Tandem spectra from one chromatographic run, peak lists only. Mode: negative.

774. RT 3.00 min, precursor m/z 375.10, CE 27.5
strong (>50%): 255.08.

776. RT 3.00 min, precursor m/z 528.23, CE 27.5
weak (<15%): 335.15 390.08. medium (15-50%): 334.17 367.15. strong (>50%): 366.13.

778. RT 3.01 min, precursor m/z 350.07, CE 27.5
strong (>50%): 306.09.

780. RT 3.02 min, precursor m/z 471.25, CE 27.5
weak (<15%): 233.17 277.19. strong (>50%): 309.06.

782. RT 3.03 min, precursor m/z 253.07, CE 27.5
weak (<15%): 74.03 112.90 120.93 131.96 211.09. medium (15-50%): 178.17 235.05. strong (>50%): 131.02 209.24.

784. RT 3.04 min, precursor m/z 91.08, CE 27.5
weak (<15%): 59.00 61.03 70.92 88.98. strong (>50%): 90.94.

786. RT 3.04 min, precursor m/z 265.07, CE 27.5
weak (<15%): 152.08 195.05 205.98 223.10. strong (>50%): 193.97.

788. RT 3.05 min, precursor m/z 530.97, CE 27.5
strong (>50%): 265.16.

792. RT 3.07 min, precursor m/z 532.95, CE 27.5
medium (15-50%): 266.08. strong (>50%): 265.15.

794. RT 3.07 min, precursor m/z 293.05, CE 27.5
weak (<15%): 250.07. strong (>50%): 249.17.

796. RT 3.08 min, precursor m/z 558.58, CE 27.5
weak (<15%): 248.95 428.07 514.02 539.22 540.29 544.81. strong (>50%): 293.09.

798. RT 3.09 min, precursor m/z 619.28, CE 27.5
medium (15-50%): 208.09 226.12 340.08 448.20 454.36 504.84 505.49 576.34 602.24. strong (>50%): 575.35.

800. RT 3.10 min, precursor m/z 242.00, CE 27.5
strong (>50%): 225.01.

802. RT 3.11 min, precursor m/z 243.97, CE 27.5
weak (<15%): 226.06. strong (>50%): 226.87.

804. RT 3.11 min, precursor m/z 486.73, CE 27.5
weak (<15%): 224.93 227.03. medium (15-50%): 243.14. strong (>50%): 242.00 243.92.

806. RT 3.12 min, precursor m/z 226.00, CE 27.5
medium (15-50%): 181.96. strong (>50%): 180.95.

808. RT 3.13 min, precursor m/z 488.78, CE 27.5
weak (<15%): 226.95. medium (15-50%): 241.89 242.95 244.96. strong (>50%): 244.00.

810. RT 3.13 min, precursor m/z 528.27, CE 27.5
weak (<15%): 335.20. medium (15-50%): 334.16 367.29. strong (>50%): 366.16.

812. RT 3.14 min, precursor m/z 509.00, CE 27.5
weak (<15%): 245.05 265.06 490.49. medium (15-50%): 225.03 226.98 243.17. strong (>50%): 241.92 243.97.

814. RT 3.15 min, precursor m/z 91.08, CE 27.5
weak (<15%): 58.97 70.96 88.91. strong (>50%): 90.93.

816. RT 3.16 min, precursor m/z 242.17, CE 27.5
weak (<15%): 225.99. strong (>50%): 224.89.

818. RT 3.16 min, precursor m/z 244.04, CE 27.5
weak (<15%): 226.03 228.01. strong (>50%): 226.92.

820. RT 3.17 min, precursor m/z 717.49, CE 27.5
weak (<15%): 657.61 677.46 690.69 707.79. medium (15-50%): 697.54 699.52 704.28 706.17 706.81. strong (>50%): 702.00.

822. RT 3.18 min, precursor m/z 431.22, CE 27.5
weak (<15%): 273.13 275.26 305.25 320.19 350.31. medium (15-50%): 349.12 352.19. strong (>50%): 319.14 351.18.

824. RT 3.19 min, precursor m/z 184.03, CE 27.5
weak (<15%): 97.07 101.05 122.87 136.89 153.52 155.26. medium (15-50%): 166.09. strong (>50%): 88.95 139.04 165.05.

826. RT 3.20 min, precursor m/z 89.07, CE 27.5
weak (<15%): 71.02. strong (>50%): 88.91.

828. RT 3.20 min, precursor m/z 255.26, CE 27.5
weak (<15%): 239.74. medium (15-50%): 151.12 192.22 210.97 212.11 226.11 236.37 240.42. strong (>50%): 237.12 255.30.

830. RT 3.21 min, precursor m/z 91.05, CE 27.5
weak (<15%): 58.94 70.95 88.98. strong (>50%): 91.01.

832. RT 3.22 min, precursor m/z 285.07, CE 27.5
weak (<15%): 194.10 222.14. medium (15-50%): 197.12 210.01 211.01 239.97 241.22 265.93 267.09. strong (>50%): 130.93.

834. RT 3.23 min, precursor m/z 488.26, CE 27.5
weak (<15%): 376.16 406.20. medium (15-50%): 409.33. strong (>50%): 408.14.

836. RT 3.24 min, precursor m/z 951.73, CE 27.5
medium (15-50%): 857.22 905.78 920.54 933.28 941.12 942.52. strong (>50%): 856.47 878.24 933.88 934.56.

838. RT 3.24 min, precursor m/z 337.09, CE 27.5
weak (<15%): 294.12. strong (>50%): 293.02.

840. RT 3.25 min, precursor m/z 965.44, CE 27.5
weak (<15%): 921.10 933.83 942.18 944.36 947.40. medium (15-50%): 941.23 951.35. strong (>50%): 950.36.

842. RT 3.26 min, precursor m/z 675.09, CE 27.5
weak (<15%): 277.03. medium (15-50%): 293.09. strong (>50%): 337.05.

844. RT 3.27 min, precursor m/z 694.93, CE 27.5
weak (<15%): 338.85 356.13 483.51 632.46 664.58 681.43. medium (15-50%): 668.46 675.15 684.09. strong (>50%): 679.48.

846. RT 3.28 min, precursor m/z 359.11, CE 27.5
weak (<15%): 313.10. medium (15-50%): 316.13. strong (>50%): 314.96.

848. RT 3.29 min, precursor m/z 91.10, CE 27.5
weak (<15%): 58.95 70.89 88.93. strong (>50%): 91.01.

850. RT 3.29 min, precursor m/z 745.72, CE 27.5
weak (<15%): 680.43 708.73 713.90 723.33 727.23 728.39 734.34. medium (15-50%): 717.38. strong (>50%): 725.88 730.26.

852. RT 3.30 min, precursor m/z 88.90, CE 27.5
weak (<15%): 87.76. strong (>50%): 88.92.

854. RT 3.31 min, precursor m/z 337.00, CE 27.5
weak (<15%): 294.05. strong (>50%): 293.04.

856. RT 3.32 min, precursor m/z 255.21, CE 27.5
weak (<15%): 73.92 131.09 180.12 193.02 212.16 237.14 255.27. strong (>50%): 211.05.

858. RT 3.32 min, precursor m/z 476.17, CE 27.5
weak (<15%): 282.11. strong (>50%): 281.07.

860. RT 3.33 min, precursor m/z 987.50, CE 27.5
weak (<15%): 864.93 942.55 956.75 970.73. medium (15-50%): 905.37 977.41 978.28. strong (>50%): 966.08 968.91 969.64.

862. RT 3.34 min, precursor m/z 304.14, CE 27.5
strong (>50%): 260.07.

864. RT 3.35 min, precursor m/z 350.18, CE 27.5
weak (<15%): 211.10. medium (15-50%): 245.16. strong (>50%): 263.10.

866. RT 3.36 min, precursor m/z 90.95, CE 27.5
weak (<15%): 59.00 70.87 89.03. strong (>50%): 90.98.

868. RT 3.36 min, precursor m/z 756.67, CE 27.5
weak (<15%): 424.20 461.20 555.01 729.37 733.42. medium (15-50%): 460.16 636.04 715.74 737.45. strong (>50%): 746.33.

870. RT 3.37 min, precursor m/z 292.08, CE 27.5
weak (<15%): 90.86 187.02 230.08 248.06. medium (15-50%): 178.04. strong (>50%): 205.09 274.01.

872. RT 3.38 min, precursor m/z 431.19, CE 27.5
weak (<15%): 241.08 320.12 352.23. medium (15-50%): 273.03 275.20 305.08 350.21. strong (>50%): 319.05 349.13 351.17.

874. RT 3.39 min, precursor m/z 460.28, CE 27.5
weak (<15%): 282.08. strong (>50%): 281.03.

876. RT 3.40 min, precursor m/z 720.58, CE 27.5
medium (15-50%): 689.90 690.71 698.69 700.66 704.33 706.11 708.81 710.35. strong (>50%): 699.82 704.99.

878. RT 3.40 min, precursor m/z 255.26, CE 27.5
weak (<15%): 194.15 211.03 255.30. medium (15-50%): 154.06 238.17. strong (>50%): 193.10 237.10.

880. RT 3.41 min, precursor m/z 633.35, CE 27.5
weak (<15%): 211.04 379.33 519.36 601.33 615.95. medium (15-50%): 208.00 225.99 423.23 590.53. strong (>50%): 589.37.

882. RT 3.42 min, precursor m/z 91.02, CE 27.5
weak (<15%): 59.03 70.93 88.95. strong (>50%): 90.99.

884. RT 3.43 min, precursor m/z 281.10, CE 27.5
strong (>50%): 263.10.

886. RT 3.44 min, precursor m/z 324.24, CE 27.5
weak (<15%): 206.04 263.32 267.13 281.21. medium (15-50%): 249.11 262.24 280.14 307.19. strong (>50%): 205.13 306.09.

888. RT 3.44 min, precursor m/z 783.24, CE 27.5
weak (<15%): 719.39 720.56. medium (15-50%): 765.27. strong (>50%): 773.92 774.55.

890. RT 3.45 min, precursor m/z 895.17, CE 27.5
weak (<15%): 849.87 877.13. medium (15-50%): 850.54 856.22 871.98. strong (>50%): 864.89 865.56 871.17 879.89 880.52.

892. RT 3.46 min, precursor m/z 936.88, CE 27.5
weak (<15%): 913.10 913.99. strong (>50%): 905.86.

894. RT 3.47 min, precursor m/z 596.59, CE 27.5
weak (<15%): 570.58. medium (15-50%): 566.72 580.56 586.35. strong (>50%): 576.64.

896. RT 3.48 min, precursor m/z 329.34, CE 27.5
weak (<15%): 285.23 312.22. medium (15-50%): 272.18 311.10. strong (>50%): 271.22.

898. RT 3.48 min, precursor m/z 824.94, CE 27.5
weak (<15%): 493.39 713.13 770.11 807.57 813.96. medium (15-50%): 717.03 760.58 769.18 811.75. strong (>50%): 765.01.

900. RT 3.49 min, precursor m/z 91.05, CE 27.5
weak (<15%): 59.06 70.98 88.96. strong (>50%): 90.94.

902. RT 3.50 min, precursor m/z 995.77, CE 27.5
weak (<15%): 872.47 965.45 969.50 979.27 980.43. medium (15-50%): 973.73 985.15. strong (>50%): 976.28 977.32 978.17.

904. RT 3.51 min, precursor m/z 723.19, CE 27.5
weak (<15%): 696.74 702.85 703.47 707.16 711.97. strong (>50%): 707.81.

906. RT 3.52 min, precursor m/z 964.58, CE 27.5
weak (<15%): 716.98 938.17 943.21 952.31 952.97. medium (15-50%): 949.61 950.34. strong (>50%): 943.96.

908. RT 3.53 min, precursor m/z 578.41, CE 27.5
weak (<15%): 473.91 477.64 562.59 567.29. medium (15-50%): 483.87 569.57. strong (>50%): 566.04.

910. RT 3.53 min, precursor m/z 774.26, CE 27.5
weak (<15%): 726.06 758.01 762.96. medium (15-50%): 754.44. strong (>50%): 758.61.

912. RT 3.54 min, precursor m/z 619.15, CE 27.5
weak (<15%): 477.81 483.90 603.28 607.43 610.07. strong (>50%): 606.65.

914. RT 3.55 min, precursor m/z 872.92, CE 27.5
weak (<15%): 786.31 822.57 848.31 856.09. medium (15-50%): 829.31 855.14 861.72. strong (>50%): 828.34 860.81.

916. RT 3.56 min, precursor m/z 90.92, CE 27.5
weak (<15%): 59.02 70.99 89.00. strong (>50%): 90.95.

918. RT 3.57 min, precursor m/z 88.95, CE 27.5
strong (>50%): 88.90.

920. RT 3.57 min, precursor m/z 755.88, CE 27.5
weak (<15%): 699.47. medium (15-50%): 696.88 735.77 741.53 742.44 744.46 745.08 746.90. strong (>50%): 739.91 740.56.

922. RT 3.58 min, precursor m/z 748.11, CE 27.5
weak (<15%): 516.86 667.12 689.08 689.97 692.42 728.05. medium (15-50%): 736.86. strong (>50%): 703.63 714.48 732.49.

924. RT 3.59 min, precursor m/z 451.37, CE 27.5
weak (<15%): 226.19 367.30 434.26. strong (>50%): 225.12 433.32.

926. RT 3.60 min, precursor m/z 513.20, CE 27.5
weak (<15%): 468.35 470.15. strong (>50%): 451.33.

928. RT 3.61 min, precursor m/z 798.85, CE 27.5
weak (<15%): 760.85 775.24 775.88 776.68 784.04. medium (15-50%): 766.20 783.17 787.78. strong (>50%): 754.28 765.16.

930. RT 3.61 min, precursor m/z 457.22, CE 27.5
weak (<15%): 313.10. medium (15-50%): 343.24 346.17 375.17 376.47 378.19. strong (>50%): 345.12 377.18.

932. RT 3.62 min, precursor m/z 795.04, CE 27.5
weak (<15%): 776.66 777.72. medium (15-50%): 786.68. strong (>50%): 785.68.

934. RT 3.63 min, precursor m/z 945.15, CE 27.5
medium (15-50%): 660.18 732.60 853.92 914.96 935.98. strong (>50%): 659.15 827.64 923.21 924.68 928.41.

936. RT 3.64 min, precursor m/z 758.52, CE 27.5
medium (15-50%): 679.42 717.56 727.67 733.73 736.47 738.49 743.99. strong (>50%): 742.25 743.23 748.30.

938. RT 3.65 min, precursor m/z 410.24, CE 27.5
weak (<15%): 219.22 264.16 282.20. medium (15-50%): 127.91 393.23. strong (>50%): 263.13 281.15 392.22.

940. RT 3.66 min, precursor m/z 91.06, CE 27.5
weak (<15%): 58.92 71.01 89.04. strong (>50%): 91.00.

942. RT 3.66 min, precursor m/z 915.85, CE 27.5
weak (<15%): 898.48 908.04. medium (15-50%): 897.73. strong (>50%): 906.46 907.15.

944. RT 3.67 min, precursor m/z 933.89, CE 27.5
weak (<15%): 646.30 674.61 701.15 711.17 758.71 767.38 924.45. medium (15-50%): 681.42 682.11. strong (>50%): 710.14.

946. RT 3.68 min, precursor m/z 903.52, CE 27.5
medium (15-50%): 397.19 505.28 562.29 619.36 732.44 754.51 789.55 884.53 886.41. strong (>50%): 885.38.

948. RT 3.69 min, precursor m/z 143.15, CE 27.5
weak (<15%): 99.03 124.86. strong (>50%): 142.98.

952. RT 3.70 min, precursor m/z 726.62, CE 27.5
weak (<15%): 695.97 696.80 700.34 702.48 708.12 716.66. medium (15-50%): 706.82. strong (>50%): 711.27.

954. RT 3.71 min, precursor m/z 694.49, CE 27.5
weak (<15%): 672.30 678.94. strong (>50%): 683.49.

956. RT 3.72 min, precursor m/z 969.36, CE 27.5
weak (<15%): 717.76 942.93 949.53 951.65 957.12. medium (15-50%): 716.98 955.41. strong (>50%): 948.21 948.82 954.52.

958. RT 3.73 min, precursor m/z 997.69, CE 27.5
weak (<15%): 710.04 831.54. medium (15-50%): 719.42 765.13 822.71 897.71 988.74. strong (>50%): 745.59 773.87 774.66.

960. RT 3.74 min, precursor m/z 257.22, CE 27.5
weak (<15%): 196.20 240.10. medium (15-50%): 195.13. strong (>50%): 239.10.

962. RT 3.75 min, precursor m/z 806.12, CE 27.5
weak (<15%): 786.50. strong (>50%): 790.66.

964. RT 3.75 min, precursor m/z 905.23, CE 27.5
weak (<15%): 682.52 767.58. medium (15-50%): 646.05 674.63 709.28 711.05 805.20 896.02. strong (>50%): 681.59 710.14.

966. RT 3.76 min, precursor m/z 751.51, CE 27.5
weak (<15%): 673.92. medium (15-50%): 696.01 702.58 706.99 708.62 718.38 731.32 740.18. strong (>50%): 717.73 735.93.

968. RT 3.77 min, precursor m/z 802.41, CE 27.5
weak (<15%): 516.81 775.33 776.05 791.02. medium (15-50%): 757.89 758.66 769.41 779.97. strong (>50%): 768.71 786.69.

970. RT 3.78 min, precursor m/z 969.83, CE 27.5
weak (<15%): 710.64 719.29 746.70 765.14 773.06. medium (15-50%): 775.06 869.14 960.12. strong (>50%): 745.61 774.11.

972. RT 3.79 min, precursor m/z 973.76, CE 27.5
weak (<15%): 769.76 955.70. medium (15-50%): 714.67 728.48 750.96 777.58 873.67. strong (>50%): 750.14 778.40 779.11.

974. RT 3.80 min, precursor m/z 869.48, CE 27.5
weak (<15%): 659.41 694.46. medium (15-50%): 739.49. strong (>50%): 738.40.

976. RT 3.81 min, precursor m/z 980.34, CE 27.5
weak (<15%): 721.42 749.62 784.12 842.54 847.26. medium (15-50%): 720.80 757.52 786.26. strong (>50%): 756.63 785.22.

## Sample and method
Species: Rattus norvegicus
Instrument: Thermo Q Exactive Orbitrap
Material: brain tissue
Method: negative mode, reversed phase C18-PFP
Sample: chromatography: Reversed phase; ACE Excel 2 C18-PFP (100 x 2.1mm, 2um)
Project: Cocaine administration and withdrawal
Repository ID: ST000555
